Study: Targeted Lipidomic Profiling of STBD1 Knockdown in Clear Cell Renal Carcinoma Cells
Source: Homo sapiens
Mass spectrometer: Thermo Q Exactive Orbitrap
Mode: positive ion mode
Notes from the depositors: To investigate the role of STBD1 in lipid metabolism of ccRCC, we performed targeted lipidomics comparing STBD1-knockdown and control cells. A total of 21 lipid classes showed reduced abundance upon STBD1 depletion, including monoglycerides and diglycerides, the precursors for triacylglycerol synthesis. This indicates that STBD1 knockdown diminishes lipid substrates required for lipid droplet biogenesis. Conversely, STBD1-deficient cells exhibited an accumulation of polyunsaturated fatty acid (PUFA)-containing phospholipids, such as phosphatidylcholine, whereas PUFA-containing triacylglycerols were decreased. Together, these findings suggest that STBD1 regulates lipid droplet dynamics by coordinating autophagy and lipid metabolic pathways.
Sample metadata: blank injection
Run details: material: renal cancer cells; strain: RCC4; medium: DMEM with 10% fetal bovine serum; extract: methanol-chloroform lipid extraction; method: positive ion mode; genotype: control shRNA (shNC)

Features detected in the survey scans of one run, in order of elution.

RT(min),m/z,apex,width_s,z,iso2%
4.83,984.7306,8.8e4,16,2,-
4.83,440.4463,8.0e4,13,-,-
4.83,860.6679,3.2e4,8,-,-
4.83,774.9048,2.8e4,19,-,-
4.83,304.8953,2.1e4,19,-,-
4.83,220.1693,2.0e4,23,-,-
4.86,557.5620,1.4e5,13,1,-
4.86,491.4572,7.9e4,10,-,-
4.89,426.4670,1.6e5,13,1,-
4.89,454.2328,5.2e4,78,-,-
4.89,531.4498,4.7e4,10,-,-
4.89,239.2249,1.7e4,42,-,-
4.92,662.8331,1.4e5,24,3,-
4.92,531.3718,8.5e4,12,1,21
4.92,417.2556,5.2e4,12,1,-
4.92,536.3271,2.7e4,7,-,-
4.94,517.3559,2.1e5,10,1,-
4.94,518.3764,1.8e5,10,1,9
4.94,532.3923,1.7e5,10,1,6
4.94,511.2744,1.5e5,10,1,-
4.94,504.3606,1.3e5,10,1,-
4.94,546.4078,1.1e5,10,1,-
4.94,490.3449,5.4e4,10,1,-
4.94,400.3210,1.8e4,7,-,-
4.94,663.8361,1.8e4,10,-,-
4.97,816.6415,2.3e4,11,-,-
5.00,425.1978,5.3e4,78,-,-
5.00,422.3037,2.5e4,42,-,-
5.03,745.2197,2.1e4,15,3,-
5.05,772.6156,2.2e4,12,1,-
5.05,492.4762,1.9e4,10,-,-
5.08,451.4993,4.7e4,10,1,-
5.08,696.8552,2.1e4,22,-,-
5.11,368.4256,1.8e5,12,1,-
5.11,340.3579,5.6e4,12,1,-
5.14,728.5898,3.1e4,10,1,-
5.19,1013.7544,5.7e4,15,2,-
5.19,326.3422,5.7e4,12,1,-
5.22,681.8468,1.0e5,19,3,-
5.25,684.5633,3.4e4,9,1,-
